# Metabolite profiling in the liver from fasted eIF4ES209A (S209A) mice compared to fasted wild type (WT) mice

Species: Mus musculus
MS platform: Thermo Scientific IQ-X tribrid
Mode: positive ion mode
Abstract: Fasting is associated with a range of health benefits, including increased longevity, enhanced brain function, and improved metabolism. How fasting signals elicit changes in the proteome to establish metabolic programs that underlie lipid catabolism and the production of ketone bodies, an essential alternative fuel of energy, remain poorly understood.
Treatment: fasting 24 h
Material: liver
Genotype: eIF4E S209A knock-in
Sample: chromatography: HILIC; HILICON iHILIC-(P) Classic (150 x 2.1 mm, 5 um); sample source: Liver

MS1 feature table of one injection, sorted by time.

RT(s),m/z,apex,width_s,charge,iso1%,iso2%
381,284.135,5.2e4,50,-,-,-
381,997.250,4.9e4,9,-,-,-
381,233.915,4.4e4,15,-,-,-
381,195.088,4.4e4,17,-,-,-
381,155.154,4.4e4,14,-,-,-
381,74.060,4.3e4,47,-,-,-
381,288.254,4.3e4,52,-,-,-
381,126.103,4.1e4,15,-,-,-
382,838.165,3.0e5,9,1,34,-
382,808.146,1.7e5,12,-,-,-
382,182.072,1.7e5,8,-,-,-
382,182.091,1.7e5,11,-,-,-
382,87.351,1.5e5,11,-,-,-
382,88.076,1.2e5,70,-,-,-
382,214.100,1.2e5,18,-,-,-
382,345.116,1.1e5,6,-,-,-
382,87.353,9.5e4,9,-,-,-
382,308.091,8.8e4,20,-,-,-
382,290.124,7.3e4,9,-,-,-
382,370.102,5.8e4,6,-,-,-
382,260.096,5.1e4,6,-,-,-
382,87.463,4.5e4,8,-,-,-
382,196.540,4.0e4,8,-,-,-
382,289.049,3.6e4,11,-,-,-
382,225.087,3.6e4,8,-,-,-
384,229.155,4.0e5,9,-,-,-
384,257.114,3.5e5,8,-,-,-
384,376.198,3.4e5,8,-,-,-
384,100.112,2.9e5,9,-,-,-
384,230.103,2.8e5,8,-,-,-
384,439.102,2.6e5,14,1,22,-
384,381.160,2.5e5,8,-,-,-
384,261.080,2.3e5,8,-,-,-
384,588.111,2.2e5,9,-,-,-
384,126.091,2.0e5,8,-,-,-
384,290.185,1.8e5,9,-,-,-
384,402.190,1.5e5,6,-,-,-
384,258.134,1.4e5,9,-,-,-
384,561.190,1.3e5,8,-,-,-
384,134.081,1.3e5,8,-,-,-
